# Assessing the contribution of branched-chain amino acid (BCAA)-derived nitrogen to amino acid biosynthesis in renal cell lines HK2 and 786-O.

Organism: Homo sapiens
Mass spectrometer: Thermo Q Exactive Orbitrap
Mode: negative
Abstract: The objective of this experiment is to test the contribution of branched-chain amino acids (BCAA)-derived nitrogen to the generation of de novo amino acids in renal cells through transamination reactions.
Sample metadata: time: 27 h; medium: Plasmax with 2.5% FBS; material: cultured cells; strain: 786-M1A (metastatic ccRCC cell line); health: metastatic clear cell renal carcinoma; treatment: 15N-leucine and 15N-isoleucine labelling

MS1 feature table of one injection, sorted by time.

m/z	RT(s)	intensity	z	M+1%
105.936	1156	5.5e5	-	-
84.009	1156	4.8e5	-	-
96.960	1156	9.9e4	-	-
125.900	1157	1.5e5	-	-
76.970	1159	1.9e5	-	-
102.056	1161	1.8e5	-	-
85.029	1161	1.7e5	-	-
129.092	1164	4.7e5	-	-
157.123	1168	8.7e5	-	-
138.019	1168	4.9e5	-	-
235.904	1173	5.6e4	-	-
80.917	1174	2.2e5	-	-
361.864	1174	5.6e4	-	-
157.123	1176	8.7e5	-	-
346.844	1181	5.2e4	-	-
115.003	1182	8.2e4	-	-
129.092	1183	4.6e5	-	-
76.970	1183	1.7e5	-	-
157.123	1185	8.5e5	-	-
125.900	1186	1.4e5	-	-
146.965	1187	6.2e5	-	-
98.024	1187	2.3e5	-	-
121.029	1190	6.7e5	-	-
85.029	1191	1.8e5	-	-
144.975	1194	8.9e5	-	-
157.123	1194	8.5e5	-	-
195.905	1194	6.3e5	-	-
117.928	1194	3.0e5	-	-
134.961	1194	2.7e5	-	-
272.882	1194	2.7e5	-	-
192.911	1194	2.2e5	-	-
196.902	1194	1.8e5	-	-
273.882	1194	7.7e4	-	-
105.936	1196	5.0e5	-	-
338.859	1196	5.5e4	-	-
125.900	1202	1.5e5	-	-
148.961	1203	5.6e4	-	-
76.970	1204	1.9e5	-	-
190.918	1204	1.1e5	-	-
152.927	1204	6.7e4	-	-
130.050	1207	7.6e4	-	-
204.912	1207	6.9e4	-	-
129.092	1208	4.8e5	-	-
157.123	1209	8.3e5	-	-
125.900	1209	1.4e5	-	-
142.050	1210	5.0e4	-	-
129.092	1215	4.7e5	-	-
157.123	1217	8.6e5	-	-
428.825	1217	5.3e4	-	-
494.797	1219	5.5e4	-	-
118.918	1219	4.9e4	-	-
125.900	1224	1.5e5	-	-
172.957	1226	8.8e5	-	-
157.123	1226	8.6e5	-	-
129.092	1226	4.9e5	-	-
194.952	1226	4.8e4	-	-
76.970	1228	1.7e5	-	-
118.009	1228	1.3e5	-	-
98.967	1232	7.5e4	-	-
121.029	1235	6.4e5	-	-
143.915	1235	2.2e5	-	-
105.936	1238	4.9e5	-	-
120.972	1238	4.3e5	-	-
76.970	1238	1.7e5	-	-
168.960	1238	1.2e5	-	-
129.055	1239	1.7e5	-	-
157.123	1240	8.3e5	-	-
156.942	1242	9.1e5	-	-
129.092	1242	4.6e5	-	-
164.939	1242	1.1e5	-	-
85.029	1243	1.9e5	-	-
191.019	1243	1.6e5	-	-
157.123	1247	8.3e5	-	-
144.975	1247	5.3e5	-	-
165.019	1247	2.7e5	1	10
85.029	1247	2.0e5	-	-
115.003	1247	6.8e4	-	-
172.957	1248	8.7e5	-	-
154.959	1248	7.1e4	-	-
388.833	1248	6.7e4	-	-
322.861	1248	6.5e4	-	-
252.891	1248	4.8e4	-	-
172.970	1249	1.8e5	-	-
256.890	1249	1.2e5	-	-
147.030	1249	4.9e4	-	-
144.975	1252	8.1e5	1	2
117.928	1253	3.9e5	-	-
114.934	1253	1.8e5	-	-
118.927	1253	8.1e4	-	-
134.894	1253	7.9e4	-	-
196.909	1253	6.6e4	-	-
134.961	1255	2.9e5	-	-
255.900	1255	6.0e4	-	-
172.957	1257	9.1e5	-	-
80.917	1259	2.0e5	-	-
125.900	1259	1.4e5	-	-
78.919	1260	1.9e5	-	-
144.975	1265	5.5e5	-	-
146.965	1266	6.2e5	-	-
129.092	1270	4.6e5	-	-
78.919	1270	1.9e5	-	-
157.123	1271	8.8e5	-	-
105.936	1271	7.0e5	-	-
284.267	1273	4.8e4	-	-
156.942	1274	5.9e5	-	-
142.917	1274	2.1e5	-	-
78.919	1274	2.1e5	-	-
157.123	1277	8.6e5	-	-
129.092	1277	4.7e5	-	-
80.917	1277	2.8e5	-	-
235.121	1277	8.3e4	-	-
121.029	1278	6.5e5	-	-
98.024	1278	2.5e5	-	-
156.942	1280	5.4e5	-	-
107.934	1280	4.7e5	-	-
355.187	1283	5.3e4	-	-
157.123	1287	8.8e5	-	-
80.917	1287	2.8e5	-	-
85.029	1287	2.1e5	-	-
76.970	1287	1.8e5	-	-
123.902	1291	7.2e5	-	-
144.975	1291	5.3e5	-	-
138.019	1291	5.0e5	-	-
157.123	1292	8.8e5	-	-
169.849	1295	7.4e5	-	-
107.934	1296	5.3e5	-	-
76.970	1297	1.6e5	-	-
195.905	1300	8.1e5	1	7
96.969	1300	6.5e5	-	-
144.975	1300	5.9e5	-	-
129.092	1300	5.1e5	-	-
272.882	1300	5.0e5	-	-
117.928	1300	3.6e5	-	-
192.911	1300	2.6e5	-	-
196.903	1300	2.0e5	-	-
99.926	1300	1.9e5	-	-
114.934	1300	1.6e5	-	-
118.926	1300	1.1e5	-	-
273.882	1300	9.8e4	-	-
157.123	1301	8.8e5	-	-
169.849	1305	8.1e5	-	-
205.159	1308	2.8e5	1	17
156.012	1308	2.2e5	-	-
121.029	1314	6.3e5	-	-
76.970	1314	1.6e5	-	-
98.024	1315	2.3e5	-	-
157.123	1318	8.7e5	-	-
107.934	1318	5.4e5	-	-
144.975	1318	5.1e5	-	-
129.092	1318	4.9e5	-	-
361.864	1321	6.1e4	-	-
129.092	1326	5.5e5	-	-
138.019	1326	5.3e5	-	-
144.975	1327	5.0e5	-	-
125.900	1327	2.7e5	-	-
146.965	1328	8.4e5	-	-
157.123	1331	9.1e5	-	-
76.970	1332	1.5e5	-	-
341.868	1332	6.6e4	-	-
107.934	1335	5.3e5	-	-
84.009	1335	4.7e5	-	-
145.123	1335	1.8e5	1	10
94.993	1336	4.7e5	-	-
116.928	1336	4.5e5	-	-
447.832	1339	5.4e4	-	-
107.934	1341	5.9e5	-	-
121.029	1344	6.2e5	-	-
76.970	1344	1.6e5	-	-
144.975	1345	4.9e5	-	-
157.123	1347	8.9e5	-	-
308.882	1348	7.1e4	-	-
80.917	1349	1.8e5	-	-
107.934	1350	5.9e5	-	-
414.846	1350	6.2e4	-	-
76.970	1352	1.4e5	-	-
121.029	1353	6.6e5	-	-
138.019	1353	5.4e5	-	-
118.918	1353	1.2e5	-	-
107.934	1357	5.3e5	-	-
157.123	1358	9.2e5	-	-
123.902	1358	7.7e5	-	-
144.975	1358	4.7e5	-	-
76.970	1358	1.5e5	-	-
98.024	1361	2.3e5	-	-
80.917	1362	1.7e5	-	-
397.858	1362	8.9e4	-	-
118.918	1364	1.0e5	-	-
157.123	1365	8.9e5	-	-
116.928	1366	5.5e5	-	-
96.969	1367	3.6e5	-	-
606.778	1367	5.0e4	-	-
344.876	1369	1.0e5	-	-
102.056	1370	1.9e5	-	-
76.970	1370	1.7e5	-	-
129.092	1371	4.9e5	-	-
96.969	1376	3.5e5	-	-
76.970	1379	1.4e5	-	-
116.928	1382	2.9e5	-	-
98.024	1382	2.3e5	-	-
144.975	1383	4.8e5	-	-
